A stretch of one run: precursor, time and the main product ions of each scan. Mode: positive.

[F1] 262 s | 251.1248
m/z|rel. int.
113.015|351
116.961|321
140.065|256
152.948|256
160.122|244
167.102|220
173.135|274
196.945|309
198.933|434
199.917|256
216.934|238
225.152|268
234.954|999
246.859|268

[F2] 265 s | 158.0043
m/z|rel. int.
97.953|85
116.932|376
116.983|265
124.956|367
124.974|828
129.016|333
134.941|999
140.053|487
152.954|384

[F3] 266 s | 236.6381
m/z|rel. int.
109.099|522
117.071|455
125.012|566
128.030|533
131.081|555
134.944|466
164.927|522
176.083|466
184.125|455
194.952|999
203.064|500
209.014|500
216.938|544
235.082|500

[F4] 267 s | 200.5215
m/z|rel. int.
111.014|509
111.083|500
116.972|480
136.091|460
139.959|500
140.959|999
144.968|548
152.109|529
158.967|872
160.964|764
161.937|500
174.978|881
176.981|500
197.056|548

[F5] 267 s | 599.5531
m/z|rel. int.
141.146|173
149.076|170
190.125|159
296.861|195
416.669|155
462.407|162
486.431|155
487.408|151
504.273|162
522.441|166
538.868|155
554.269|159
564.310|162
599.546|999

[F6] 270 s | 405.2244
m/z|rel. int.
98.064|381
129.093|389
170.115|389
206.130|381
243.074|359
247.131|359
295.162|397
301.135|762
333.385|435
345.238|389
360.212|359
368.215|351
381.929|412
405.222|999

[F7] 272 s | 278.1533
m/z|rel. int.
101.955|364
112.027|372
113.959|364
134.943|999
167.954|356
181.961|449
189.046|372
190.122|356
198.927|390
203.967|517
216.953|390
217.880|372
234.954|533
262.113|398

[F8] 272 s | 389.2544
m/z|rel. int.
130.053|80
149.024|112
159.080|81
186.134|67
223.200|72
250.962|63
295.077|66
303.069|62
325.158|63
333.185|62
335.176|67
341.800|62
360.877|88
389.250|999

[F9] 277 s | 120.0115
m/z|rel. int.
106.066|999
107.074|150

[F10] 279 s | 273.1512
m/z|rel. int.
145.103|437
170.962|422
171.035|370
187.086|400
190.936|407
197.087|407
199.070|400
204.937|377
205.930|377
213.075|437
223.016|407
234.950|999
262.162|503
262.955|377

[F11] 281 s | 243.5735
m/z|rel. int.
86.910|291
106.049|416
122.110|375
126.132|347
136.059|375
140.142|999
160.104|368
168.096|361
222.930|340
223.156|416
226.174|430
230.125|361
234.929|319
236.157|298

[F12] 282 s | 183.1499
m/z|rel. int.
88.953|404
97.956|333
101.953|999
107.049|339
108.058|268
114.954|220
116.935|339
120.952|256
124.943|285
124.974|315
133.980|297
156.975|297
166.963|244
174.986|274

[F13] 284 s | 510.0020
m/z|rel. int.
166.105|891
180.088|768
187.094|722
187.116|738
242.109|738
253.140|722
380.938|692
405.880|722
408.370|722
412.879|830
422.753|815
477.878|738
507.272|999
508.317|692

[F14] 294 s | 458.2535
m/z|rel. int.
161.062|694
173.129|624
201.052|652
252.890|638
255.149|680
279.154|680
318.894|638
355.185|999
357.191|624
359.223|611
367.200|597
372.279|611
389.257|902
390.244|624

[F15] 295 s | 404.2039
m/z|rel. int.
127.031|102
133.067|142
195.108|124
216.142|170
269.829|98
283.131|191
301.137|999
302.139|188
303.142|170
317.123|98
360.209|171
362.209|131
379.223|98
389.246|104

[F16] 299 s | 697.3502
m/z|rel. int.
175.131|523
336.175|555
355.194|539
361.244|571
430.329|745
510.285|619
533.279|698
544.247|523
575.467|555
582.823|539
626.457|666
652.812|555
695.319|999
697.347|999

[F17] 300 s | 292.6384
m/z|rel. int.
161.143|760
170.074|775
193.029|924
223.153|865
226.070|656
235.100|716
235.122|671
236.929|656
237.104|731
245.937|701
253.133|969
259.885|760
270.920|745
291.121|999

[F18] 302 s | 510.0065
m/z|rel. int.
116.074|741
131.088|727
155.037|757
170.058|802
231.210|741
277.142|817
293.196|847
301.146|999
341.259|969
423.818|727
432.383|923
454.023|802
474.266|757
487.292|939

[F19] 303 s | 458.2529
m/z|rel. int.
150.038|580
153.049|494
189.128|526
233.099|601
234.073|440
279.124|505
280.902|548
286.211|494
325.105|473
346.823|505
355.181|999
356.196|795
372.186|430
414.256|677

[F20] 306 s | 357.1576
m/z|rel. int.
97.065|779
129.077|965
137.136|779
161.087|796
195.102|762
201.010|914
235.056|898
245.094|779
275.117|813
286.133|898
291.158|999
304.137|880
323.402|813
344.376|830

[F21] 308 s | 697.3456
m/z|rel. int.
107.969|165
136.003|173
237.155|215
399.120|169
430.056|182
453.171|161
488.307|161
489.301|223
510.272|239
562.217|165
570.471|173
571.424|223
604.646|173
697.337|999

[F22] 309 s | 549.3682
m/z|rel. int.
173.863|261
237.002|220
283.131|225
326.239|225
382.761|225
415.978|225
436.510|287
450.134|230
454.375|307
461.034|343
462.121|225
470.217|287
546.277|220
549.365|999

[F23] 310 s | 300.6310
m/z|rel. int.
119.091|579
153.088|719
164.105|549
197.106|589
199.098|579
202.100|609
219.112|539
222.134|569
226.115|599
227.959|549
243.179|589
244.126|999
253.134|999
255.138|569

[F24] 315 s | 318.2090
m/z|rel. int.
109.058|504
123.110|419
137.094|428
155.060|428
163.099|428
169.102|428
172.094|390
179.024|523
194.080|999
197.062|647
211.010|399
257.184|409
260.986|523
282.770|552

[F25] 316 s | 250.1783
m/z|rel. int.
116.008|511
117.076|588
125.055|522
129.061|555
139.066|522
139.888|533
141.039|555
143.940|566
145.838|566
153.924|522
158.083|500
174.957|555
174.988|599
198.931|999

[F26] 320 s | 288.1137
m/z|rel. int.
109.066|381
128.957|372
136.922|381
140.147|398
156.092|390
173.046|398
180.064|432
183.071|999
201.079|635
208.118|390
219.087|559
223.989|432
237.099|626
237.134|372

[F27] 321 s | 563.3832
m/z|rel. int.
133.060|59
133.087|80
144.074|81
231.041|64
279.120|64
287.040|60
309.135|59
351.207|58
423.105|64
431.829|59
450.785|75
461.061|77
507.295|73
563.377|999

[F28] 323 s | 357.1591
m/z|rel. int.
140.980|481
151.075|462
156.035|923
170.993|462
174.028|565
195.105|999
196.107|462
219.057|547
228.057|820
247.124|481
275.126|490
276.125|471
277.138|811
299.183|509

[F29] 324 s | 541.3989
m/z|rel. int.
117.089|999
153.083|415
157.101|398
250.172|372
293.152|491
294.154|406
304.887|390
321.055|491
391.376|500
396.000|457
412.034|390
440.311|474
504.899|533
538.351|449

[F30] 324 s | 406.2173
m/z|rel. int.
123.114|401
149.986|417
209.100|999
215.069|417
221.005|433
241.169|409
253.067|393
261.121|401
273.927|393
277.140|480
285.137|865
295.925|393
303.154|771
344.214|417

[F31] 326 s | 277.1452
m/z|rel. int.
104.110|448
117.017|353
120.055|360
131.004|727
133.067|323
159.085|323
197.048|323
198.936|367
216.935|389
230.938|382
233.914|389
234.949|999
238.924|382
263.927|389

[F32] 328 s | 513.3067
m/z|rel. int.
109.098|494
131.088|999
141.001|585
175.151|504
185.152|525
211.146|515
217.195|494
248.863|454
280.975|484
312.953|504
318.914|575
320.676|666
370.931|616
450.247|474

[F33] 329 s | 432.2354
m/z|rel. int.
107.049|517
127.032|386
129.070|368
180.077|359
195.038|359
218.044|368
219.068|447
253.108|377
258.100|359
300.872|368
327.081|377
329.166|999
331.167|386
351.150|403

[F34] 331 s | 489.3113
m/z|rel. int.
117.069|771
123.044|789
127.043|877
151.031|824
155.069|999
209.057|789
215.179|771
281.142|859
350.885|789
406.823|912
414.267|894
428.853|877
431.249|841
433.174|964

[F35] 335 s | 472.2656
m/z|rel. int.
127.052|299
185.040|431
203.064|508
286.928|305
287.232|353
304.929|317
318.854|305
341.202|455
359.936|353
362.140|311
369.158|323
369.201|999
379.940|335
413.196|377

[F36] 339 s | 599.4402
m/z|rel. int.
115.075|484
117.093|999
120.097|568
305.246|463
315.170|431
357.151|494
404.819|484
413.142|526
423.154|547
430.808|473
505.329|484
582.396|431
584.387|452
596.385|494

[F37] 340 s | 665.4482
m/z|rel. int.
279.097|344
293.050|376
302.135|328
365.242|400
385.269|328
409.195|344
428.889|456
432.007|336
437.198|328
488.730|440
502.979|328
528.611|320
548.453|352
665.447|999

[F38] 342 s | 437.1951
m/z|rel. int.
127.032|325
146.986|305
195.097|344
221.150|318
243.890|293
293.048|312
293.925|293
325.118|305
331.181|439
336.912|305
378.861|305
386.853|331
391.244|299
437.193|999

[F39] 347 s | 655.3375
m/z|rel. int.
101.024|540
145.051|477
159.120|423
163.057|765
177.130|468
183.065|423
185.128|423
215.142|450
219.214|414
237.221|999
408.221|414
411.812|450
437.187|432
532.548|450

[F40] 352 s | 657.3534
m/z|rel. int.
97.028|366
105.071|412
117.091|613
127.040|999
135.115|391
145.049|479
146.054|283
161.131|469
173.132|319
213.164|288
215.185|299
333.238|433
336.261|350
413.255|381

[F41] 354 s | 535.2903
m/z|rel. int.
117.071|103
123.039|103
195.103|107
219.015|105
253.143|95
259.131|95
266.286|103
289.150|105
329.060|93
377.171|95
478.279|118
520.306|99
533.273|758
535.287|999

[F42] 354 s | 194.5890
m/z|rel. int.
97.065|685
98.967|842
105.950|803
114.968|881
116.060|862
127.034|803
129.025|725
131.081|666
132.979|823
152.955|999
161.035|666
170.960|705
184.076|705
191.037|881

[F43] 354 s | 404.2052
m/z|rel. int.
96.064|346
119.085|333
125.061|405
129.025|333
143.091|359
147.102|366
161.067|333
165.016|405
173.132|346
214.156|366
258.053|359
262.032|340
286.199|999
301.141|366

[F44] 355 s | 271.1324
m/z|rel. int.
105.032|510
127.036|541
135.079|479
140.890|406
151.825|406
157.099|520
158.927|999
161.968|583
165.032|468
165.928|406
198.930|520
201.001|427
260.916|406
267.128|458

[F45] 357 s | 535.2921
m/z|rel. int.
120.086|97
140.068|104
145.053|115
259.727|113
283.205|92
289.159|164
305.134|128
326.232|94
346.093|92
357.149|99
417.368|95
495.369|97
533.268|695
535.289|999

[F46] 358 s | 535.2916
m/z|rel. int.
94.856|86
104.107|91
237.947|84
267.125|81
289.185|81
290.154|83
305.110|83
311.153|98
313.134|84
455.725|86
511.121|89
533.272|572
533.331|154
535.286|999

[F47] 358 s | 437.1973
m/z|rel. int.
115.083|183
140.138|183
178.954|194
185.095|187
191.032|237
193.087|194
196.010|171
231.098|167
284.865|198
309.173|190
320.217|202
337.186|175
379.176|179
437.192|999

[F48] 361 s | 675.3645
m/z|rel. int.
109.918|318
119.087|279
145.050|285
145.106|352
151.093|285
161.138|312
163.115|340
173.138|268
231.171|285
243.208|324
261.219|999
353.267|541
673.371|346
675.356|910

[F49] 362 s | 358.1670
m/z|rel. int.
56.063|444
95.091|461
131.004|666
156.037|606
157.041|470
159.092|521
193.124|675
196.107|461
215.080|461
228.057|999
277.135|640
278.147|452
281.172|504
293.058|504

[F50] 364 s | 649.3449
m/z|rel. int.
46.938|149
213.126|109
219.204|129
235.130|112
237.220|124
275.134|119
311.262|109
382.033|112
437.188|471
438.192|305
489.869|112
544.988|141
646.641|119
649.339|999

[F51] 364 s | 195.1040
m/z|rel. int.
93.033|406
95.050|812
114.978|375
116.050|583
120.953|385
121.027|999
136.970|427
138.958|958
149.881|635
156.960|468
165.052|437
169.080|375
174.973|489
178.981|541

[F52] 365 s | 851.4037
m/z|rel. int.
437.191|999
438.195|364
439.191|108
453.166|95
480.134|108
524.960|97
534.264|108
535.298|101
647.695|126
680.981|104
699.354|97
733.581|132
808.013|148
809.298|104

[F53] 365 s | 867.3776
m/z|rel. int.
184.095|304
301.145|311
384.160|311
437.200|420
439.202|369
453.160|999
453.219|478
454.176|413
455.174|326
632.538|362
675.994|340
718.644|384
805.870|304
847.817|355

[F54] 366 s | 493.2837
m/z|rel. int.
97.037|475
105.074|403
119.085|443
129.052|556
147.125|427
155.068|435
161.128|443
171.118|475
199.115|999
215.183|411
257.111|419
303.894|419
311.189|491
311.261|620

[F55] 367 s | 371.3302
m/z|rel. int.
132.102|283
137.094|296
157.110|401
175.086|302
194.095|283
268.264|999
269.254|335
311.175|361
313.927|361
318.297|283
331.179|283
337.150|302
351.863|342
364.166|289

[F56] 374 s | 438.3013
m/z|rel. int.
97.104|999
98.984|571
109.068|593
137.099|615
179.067|549
187.157|516
215.031|714
255.088|527
301.177|560
308.915|593
327.183|527
372.221|604
418.235|615
436.312|560

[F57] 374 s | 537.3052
m/z|rel. int.
104.106|437
132.099|130
271.127|193
289.152|153
291.226|70
307.175|66
430.329|64
433.983|78
470.088|79
481.235|70
487.222|79
534.660|64
535.291|999
537.302|913

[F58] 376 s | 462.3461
m/z|rel. int.
104.109|999
132.103|886
167.110|253
224.923|239
243.282|244
311.123|249
337.276|520
338.160|249
341.208|253
359.213|328
392.315|239
417.234|366
418.239|258
462.341|811

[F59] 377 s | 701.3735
m/z|rel. int.
145.089|216
253.064|182
379.177|207
404.823|178
435.207|220
437.204|187
447.222|207
469.329|195
491.206|182
512.248|178
532.292|187
573.664|207
578.264|207
701.372|999

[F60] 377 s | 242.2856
m/z|rel. int.
64.930|319
70.080|525
114.957|330
117.073|340
119.093|598
129.068|999
139.007|381
141.018|350
156.092|433
166.087|330
186.101|391
214.167|412
222.128|330
242.289|309

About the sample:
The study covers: Acropora, Porites
Acquired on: maXis
Study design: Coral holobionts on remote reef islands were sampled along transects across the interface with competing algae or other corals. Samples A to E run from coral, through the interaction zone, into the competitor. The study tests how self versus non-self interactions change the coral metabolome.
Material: coral or algae tissue disc
Extract: 70% methanol
Method: maXis qTOF positive mode
Transect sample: B
Setting: Malden island
Project: Southern Line Islands Coral Interactions metabolome
